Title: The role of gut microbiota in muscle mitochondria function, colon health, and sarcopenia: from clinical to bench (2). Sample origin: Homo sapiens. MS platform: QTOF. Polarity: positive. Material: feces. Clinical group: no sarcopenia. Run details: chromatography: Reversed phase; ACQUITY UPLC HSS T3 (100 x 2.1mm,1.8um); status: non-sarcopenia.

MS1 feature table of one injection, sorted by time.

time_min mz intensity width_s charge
2.64 241.106 3.0e2 2 -
2.65 177.054 5.4e2 3 -
2.65 258.112 4.5e2 8 -
2.66 293.150 9.5e2 4 -
2.66 348.105 9.5e2 6 -
2.66 290.103 8.5e2 3 -
2.66 89.060 5.3e2 2 -
2.67 252.159 3.7e2 4 -
2.68 273.159 9.1e2 4 -
2.68 79.055 3.6e2 5 -
2.68 74.932 2.9e2 12 -
2.69 353.207 6.8e2 3 -
2.69 213.073 5.7e2 2 -
2.69 193.084 5.2e2 56 -
2.69 107.967 2.8e2 4 -
2.69 127.039 1.1e3 3 -
2.69 559.235 9.6e2 3 -
2.69 295.165 9.0e2 4 -
2.69 169.085 8.9e2 32 -
2.69 87.044 7.8e2 4 -
2.69 272.128 6.2e2 7 -
2.69 331.222 5.7e2 5 -
2.69 464.202 5.2e2 4 -
2.70 222.171 8.3e2 4 -
2.71 179.154 5.9e2 5 -
2.72 223.142 1.1e3 3 -
2.72 145.134 7.1e2 2 -
2.72 155.107 3.5e2 33 -
2.72 359.227 3.2e2 3 -
2.72 263.140 3.1e2 5 -
2.73 230.117 5.0e2 18 -
2.73 176.989 3.7e2 12 -
2.74 146.060 7.6e2 3 -
2.74 288.124 6.5e2 3 -
2.74 260.102 1.0e3 3 -
2.74 300.095 7.2e2 3 -
2.74 278.113 4.0e2 2 -
2.75 153.091 1.0e3 52 -
2.75 152.034 6.3e2 2 -
2.76 188.071 5.9e2 6 -
2.76 155.070 3.5e2 7 -
2.76 264.134 2.9e2 4 -
2.77 123.080 4.3e2 27 -
2.77 290.100 4.0e2 3 -
2.77 301.118 3.8e2 4 -
2.77 267.168 3.2e2 2 -
2.77 86.061 3.1e2 2 -
2.77 239.128 2.9e2 3 -
2.78 151.075 8.2e2 32 -
2.78 137.060 6.7e2 5 -
2.78 130.065 5.7e2 9 -
2.78 120.081 4.6e2 5 -
2.78 229.180 3.7e2 2 -
2.79 251.090 6.6e2 25 -
2.79 281.148 5.9e2 6 -
2.79 209.154 5.3e2 2 -
2.79 165.054 4.7e2 3 -
2.79 367.149 4.6e2 3 -
2.79 300.145 4.0e2 3 -
2.79 91.055 3.5e2 12 -
2.79 293.099 3.2e2 3 -
2.79 111.044 3.1e2 3 -
2.79 112.953 2.7e2 5 -
2.79 307.160 7.0e2 5 -
2.79 209.079 6.0e2 24 -
2.79 317.111 4.8e2 4 -
2.79 329.205 4.0e2 3 -
2.79 56.966 2.8e2 4 -
2.80 141.091 5.5e2 45 -
2.80 237.110 5.1e2 31 -
2.80 345.213 5.0e2 3 -
2.81 136.062 7.2e2 3 -
2.82 310.147 8.0e2 3 -
2.82 290.139 5.9e2 4 -
2.82 318.201 4.7e2 2 -
2.82 333.181 4.6e2 2 -
2.82 241.105 4.1e2 5 -
2.82 239.089 3.2e2 13 -
2.82 311.152 3.1e2 3 -
2.82 262.981 2.9e2 8 -
2.83 252.122 1.1e3 2 -
2.83 292.154 6.1e2 4 -
2.83 172.097 4.1e2 2 -
2.83 295.116 3.5e2 8 -
2.83 405.159 3.2e2 2 -
2.83 141.005 2.9e2 4 -
2.84 314.174 7.2e2 3 -
2.84 323.160 6.4e2 12 -
2.84 146.060 6.0e2 4 -
2.84 247.108 5.2e2 4 -
2.84 255.121 5.0e2 42 -
2.84 221.069 4.5e2 3 -
2.84 272.128 2.7e2 3 -
2.84 362.197 8.8e2 3 -
2.84 227.082 7.9e2 4 -
2.84 293.149 4.9e2 9 -
2.84 345.145 3.2e2 8 -
2.85 239.138 9.4e2 3 -
2.85 358.207 8.2e2 2 -
2.85 363.161 7.9e2 3 -
2.85 360.212 4.6e2 4 -
2.86 315.134 4.6e2 11 -
2.86 196.133 4.3e2 2 -
2.87 188.070 8.1e2 3 -
2.87 229.110 7.3e2 4 -
2.87 126.999 2.7e2 4 -
2.88 107.086 3.4e2 7 -
2.89 232.097 8.3e2 3 -
2.89 74.932 2.9e2 12 -
2.89 243.149 4.2e2 3 -
2.89 89.060 3.9e2 2 -
2.89 84.081 3.4e2 5 -
2.90 291.172 1.0e3 6 -
2.90 184.112 5.4e2 6 -
2.90 112.953 2.8e2 5 -
2.91 285.125 4.3e2 10 -
2.93 234.133 9.6e2 3 -
2.93 169.081 6.7e2 2 -
2.93 234.112 3.6e2 2 -
2.94 171.095 7.2e2 3 -
2.94 191.154 7.0e2 9 -
2.94 84.045 4.5e2 2 -
2.94 207.149 4.3e2 3 -
2.94 366.170 9.8e2 4 -
2.94 263.139 5.3e2 14 -
2.94 235.095 3.6e2 20 -
2.95 197.118 6.4e2 35 -
2.95 215.083 4.7e2 4 -
2.95 243.120 4.3e2 5 -
2.95 262.981 4.2e2 4 -
2.95 166.087 3.2e2 3 -
2.95 295.116 3.0e2 4 -
2.95 305.149 2.9e2 4 -
2.96 181.086 3.7e2 2 -
2.96 280.155 3.3e2 4 -
2.97 174.092 6.2e2 4 -
2.97 85.065 3.5e2 13 -
2.97 193.170 3.1e2 2 -
2.98 195.101 8.5e2 51 -
2.98 253.105 7.5e2 43 -
2.98 331.222 6.3e2 3 -
2.98 139.075 4.2e2 20 -
2.98 71.050 3.9e2 12 -
2.99 169.084 7.5e2 5 -
2.99 269.138 4.8e2 7 -
2.99 317.186 4.8e2 2 -
2.99 86.097 3.8e2 5 -
2.99 376.224 3.7e2 4 -
2.99 107.086 3.4e2 7 -
2.99 111.044 3.0e2 11 -
2.99 245.186 7.9e2 4 -
2.99 284.156 6.7e2 3 -
2.99 227.091 5.4e2 4 -
2.99 109.065 5.4e2 49 -
2.99 271.114 3.5e2 8 -
2.99 167.070 3.3e2 3 -
2.99 241.106 2.8e2 2 -
3.00 95.049 6.9e2 64 -
3.00 115.076 6.2e2 3 -
3.00 273.180 5.8e2 4 -
3.00 97.065 4.7e2 36 -
3.00 304.166 3.9e2 5 -
3.00 136.922 3.9e2 7 -
3.00 340.212 3.9e2 2 -
3.00 126.022 3.1e2 5 -
3.01 197.080 9.4e2 3 -
3.01 612.247 6.9e2 5 -
3.01 137.096 3.4e2 6 -
3.01 123.081 3.1e2 10 -
3.02 185.116 6.4e2 15 -
3.02 281.148 5.2e2 7 -
3.02 393.165 3.7e2 2 -
3.02 179.070 3.6e2 3 -
3.03 273.123 7.6e2 3 -
3.03 314.166 2.9e2 4 -
3.04 95.086 7.9e2 11 -
3.04 207.078 6.4e2 2 -
3.04 113.986 6.1e2 3 -
3.04 264.070 5.6e2 3 -
3.04 283.066 5.6e2 2 -
3.04 282.143 3.0e2 2 -
3.04 348.180 9.1e2 8 2
3.04 229.061 8.2e2 3 -
3.04 309.131 5.0e2 22 -
3.04 283.114 3.4e2 6 -
3.06 407.189 5.2e2 2 -
3.06 248.139 4.4e2 4 -
3.06 402.233 4.2e2 2 -
3.06 253.138 2.9e2 3 -
3.07 169.080 5.9e2 7 -
3.07 307.166 5.6e2 13 -
3.07 91.055 3.1e2 8 -
3.08 143.073 5.4e2 2 -
3.08 188.070 5.2e2 3 -
3.08 168.081 4.7e2 3 -
3.08 329.080 4.6e2 2 -
3.08 333.155 3.4e2 2 -
3.08 127.006 9.6e2 3 -
3.08 194.154 7.6e2 4 -
3.08 581.317 6.1e2 3 -
3.09 644.313 7.3e2 3 -
3.09 378.190 5.1e2 9 -
3.09 72.081 4.0e2 9 -
3.10 260.185 4.3e2 2 -
3.11 279.170 7.2e2 4 -
3.11 551.308 4.6e2 3 -
3.11 614.303 4.5e2 4 -
3.12 171.101 5.3e2 12 -
3.12 344.185 4.6e2 2 -
3.12 122.965 3.7e2 6 -
3.12 155.107 2.4e2 2 -
3.13 285.126 3.4e2 7 -
3.13 136.922 3.3e2 4 -
3.13 191.022 3.1e2 11 -
3.13 338.968 2.4e2 5 -
3.14 145.008 2.4e2 5 -
3.15 313.156 6.3e2 5 -
3.15 336.160 4.6e2 4 -
3.15 177.948 3.8e2 6 -
3.16 169.122 4.5e2 20 -
3.16 377.146 3.9e2 3 -
3.16 184.096 3.8e2 11 -
3.16 272.937 2.7e2 4 -
3.17 309.180 4.5e2 6 -
3.17 126.022 2.9e2 10 -
3.18 252.123 6.6e2 3 -
3.18 248.163 5.3e2 3 -
3.19 315.135 3.1e2 3 -
3.20 313.176 7.4e2 2 -
3.20 311.146 4.6e2 25 -
3.20 282.169 2.6e2 2 -
3.21 207.101 9.0e2 22 -
3.21 289.118 7.4e2 4 -
3.21 243.115 6.6e2 4 -
3.21 340.259 5.1e2 5 -
3.21 111.080 3.7e2 20 -
3.22 169.077 1.0e3 3 -
3.22 215.126 5.9e2 14 -
3.22 171.095 5.4e2 3 -
3.22 71.050 3.0e2 6 -
3.23 209.117 9.7e2 22 -
3.23 79.055 5.7e2 30 -
3.23 249.111 5.1e2 18 -
3.23 253.142 4.8e2 24 -
3.23 446.259 4.5e2 2 -
3.23 123.081 3.9e2 5 -
3.23 349.139 3.8e2 3 -
3.23 137.060 3.3e2 3 -
3.23 70.958 3.3e2 5 -
3.23 303.136 2.6e2 3 -
3.23 267.120 1.0e3 22 -
3.23 345.238 9.7e2 3 -
3.23 113.060 6.2e2 12 -
3.23 91.055 3.7e2 9 -
3.23 199.095 3.3e2 3 -
3.23 283.154 2.8e2 3 -
3.23 297.130 2.7e2 4 -
3.24 237.157 1.1e3 3 -
3.24 453.209 9.1e2 3 -
3.24 223.095 7.2e2 14 -
3.24 158.118 7.0e2 2 -
3.24 415.253 6.9e2 2 -
3.24 385.152 6.9e2 2 -
3.24 283.110 6.9e2 5 -
3.24 191.107 4.5e2 23 -
3.24 111.044 3.4e2 10 -
3.24 239.088 2.6e2 4 -
3.24 77.039 2.5e2 6 -
3.25 149.096 3.7e2 4 -
3.25 181.086 3.4e2 4 -
3.25 200.106 3.1e2 2 -
3.25 381.123 2.8e2 2 -
3.26 227.127 9.1e2 26 -
3.26 165.091 8.2e2 18 -
3.26 93.070 4.4e2 36 -
3.26 85.065 4.0e2 8 -
3.26 137.097 4.0e2 13 -
3.26 359.228 3.6e2 2 -
3.26 241.143 3.6e2 3 -
3.26 262.981 3.5e2 12 -
3.27 193.122 7.1e2 3 -
3.27 239.128 4.6e2 7 -
3.27 213.140 4.3e2 2 -
3.27 281.136 4.1e2 9 -
3.27 107.086 4.0e2 6 -
3.27 107.049 3.6e2 16 -
3.27 271.147 2.8e2 3 -
3.28 309.179 9.8e2 3 -
3.28 261.124 9.2e2 2 -
3.28 211.133 7.6e2 22 -
3.28 81.070 7.4e2 36 -
3.28 160.076 6.2e2 2 -
3.28 251.126 5.8e2 9 -
3.28 343.166 4.7e2 2 -
3.28 133.102 4.6e2 3 -
3.28 130.064 4.4e2 3 -
3.29 282.190 6.4e2 2 -
3.29 136.922 2.7e2 3 -
3.30 177.948 3.3e2 6 -
3.32 273.135 3.4e2 2 -
3.33 516.300 6.2e2 2 -
3.33 521.257 3.9e2 2 -
3.35 279.169 3.6e2 3 -
3.37 332.220 4.5e2 2 -
3.37 342.170 3.6e2 4 -
3.38 347.124 7.3e2 3 -
3.38 291.164 6.5e2 10 -
3.38 253.143 2.6e2 3 -
3.38 329.070 1.1e3 3 -
3.38 497.234 5.9e2 2 -
3.38 309.180 3.0e2 2 -
3.39 376.224 3.1e2 3 -
3.41 281.092 5.9e2 5 -
3.41 163.076 5.1e2 2 -
3.42 185.110 8.9e2 3 -
3.42 213.044 3.7e2 2 -
3.42 213.113 2.6e2 3 -
3.42 151.075 2.4e2 5 -
3.43 276.158 6.0e2 9 -
3.44 577.232 9.8e2 3 -
3.44 334.237 6.8e2 2 -
3.44 568.300 6.4e2 3 -
3.44 229.143 4.4e2 3 -
3.44 53.020 3.1e2 4 -
3.44 130.159 2.7e2 10 -
3.45 232.154 9.7e2 3 -
3.45 164.144 7.0e2 6 -
3.45 214.144 4.9e2 2 -
3.45 177.948 3.3e2 15 -
3.46 165.091 7.3e2 25 -
3.46 565.282 6.9e2 2 -
3.46 254.136 6.8e2 3 -
3.46 205.170 3.0e2 4 -
3.47 560.327 8.4e2 3 -
3.47 545.320 5.5e2 3 -
3.47 98.962 3.9e2 6 -
3.48 306.169 5.0e2 11 -
3.48 195.138 3.5e2 2 -
3.48 361.204 5.7e2 14 -
3.48 323.110 3.8e2 3 -
3.49 144.081 7.7e2 5 -
3.49 109.065 5.7e2 55 -
3.49 269.137 5.6e2 29 -
3.49 261.159 4.4e2 3 -
3.49 195.101 3.1e2 5 -
3.49 169.122 2.8e2 3 -
3.51 541.261 5.0e2 2 -
3.51 311.146 3.7e2 15 -
3.52 121.101 5.7e2 4 -
3.52 170.118 5.5e2 2 -
3.52 191.107 5.3e2 8 -
3.52 106.505 5.2e2 2 -
3.52 139.075 3.8e2 5 -
3.52 323.150 3.2e2 3 -
3.53 230.013 1.1e3 3 -
3.53 209.117 1.1e3 25 -
3.53 174.055 9.0e2 3 -
3.53 128.050 7.0e2 2 -
3.53 216.102 4.9e2 3 -
3.53 210.111 4.9e2 2 -
3.53 255.121 2.9e2 7 -
3.54 283.152 5.4e2 41 -
3.54 314.150 4.3e2 4 -
3.55 251.126 7.8e2 14 -
3.55 193.122 6.7e2 5 -
3.55 208.098 6.4e2 3 -
3.55 135.117 5.6e2 2 -
3.55 91.055 3.6e2 7 -
3.55 582.302 3.4e2 2 -
3.56 345.142 9.7e2 3 -
3.56 230.079 6.5e2 3 -
3.56 107.049 6.5e2 4 -
3.56 243.115 5.8e2 4 -
3.56 79.055 4.7e2 46 -
3.56 239.089 4.6e2 7 -
3.56 124.076 3.4e2 2 -
3.56 181.086 3.2e2 2 -
3.56 106.065 3.0e2 2 -
3.57 153.091 5.5e2 21 -
3.57 199.133 5.1e2 45 -
3.57 195.137 4.4e2 3 -
3.57 198.128 4.1e2 4 -
3.57 644.389 3.5e2 2 -
3.57 70.981 3.3e2 8 -
3.57 125.098 3.0e2 2 -
3.57 344.253 3.0e2 2 -
3.58 334.237 7.9e2 3 -
3.58 313.198 7.7e2 2 -
3.58 122.072 3.9e2 20 -
3.58 309.131 3.5e2 16 -
3.58 311.182 3.3e2 5 -
3.58 232.003 2.3e2 2 -
3.58 609.308 8.2e2 2 -
3.58 285.129 3.5e2 8 -
3.58 215.127 3.0e2 3 -
3.58 321.132 2.8e2 10 -
3.59 269.174 1.0e3 3 -
3.59 305.149 7.8e2 2 -
3.59 295.188 5.3e2 2 -
3.59 271.152 3.4e2 2 -
